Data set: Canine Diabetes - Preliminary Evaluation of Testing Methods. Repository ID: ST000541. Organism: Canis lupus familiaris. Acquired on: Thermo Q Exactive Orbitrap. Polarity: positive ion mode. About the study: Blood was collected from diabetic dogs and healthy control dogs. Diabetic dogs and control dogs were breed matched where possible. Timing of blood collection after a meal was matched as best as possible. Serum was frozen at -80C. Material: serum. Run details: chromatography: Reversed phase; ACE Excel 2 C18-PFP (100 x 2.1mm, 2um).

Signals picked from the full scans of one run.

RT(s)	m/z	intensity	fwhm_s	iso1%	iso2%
357	102.013	8.5e4	56	-	-
357	140.552	7.9e4	5	-	-
357	221.033	7.6e4	6	-	-
357	177.957	7.5e4	41	-	-
358	120.039	1.9e5	6	-	-
358	227.139	1.8e5	6	16	-
358	117.536	9.1e4	6	-	-
358	224.128	7.6e4	22	-	-
359	140.045	2.4e5	4	-	-
359	272.087	2.2e5	4	-	-
359	178.053	8.7e4	5	-	-
359	251.136	8.3e4	4	-	-
360	257.112	1.3e5	4	-	-
360	230.139	1.0e5	5	-	-
360	165.066	7.9e4	4	-	-
361	131.974	1.3e5	258	-	-
361	149.071	1.0e5	4	-	-
361	266.105	1.0e5	4	-	-
363	188.128	1.5e5	3	-	-
366	163.026	8.8e5	4	11	-
366	133.049	4.2e5	4	-	-
366	332.249	4.2e5	4	41	-
366	308.574	4.0e5	3	-	-
366	314.145	4.0e5	4	-	-
366	353.039	3.9e5	4	-	-
366	154.021	3.3e5	4	-	-
366	307.043	2.4e5	5	-	-
366	257.045	2.3e5	4	-	-
366	195.047	2.1e5	4	-	-
366	204.053	2.0e5	4	-	-
366	288.061	2.0e5	3	-	-
366	369.012	1.2e5	4	-	-
366	327.140	1.1e5	4	-	-
366	371.051	1.0e5	3	-	-
366	215.139	1.0e5	4	-	-
366	216.019	9.7e4	3	-	-
366	183.539	9.5e4	3	-	-
366	234.029	9.1e4	4	-	-
367	113.096	8.4e5	4	8	-
367	131.107	3.6e5	4	-	-
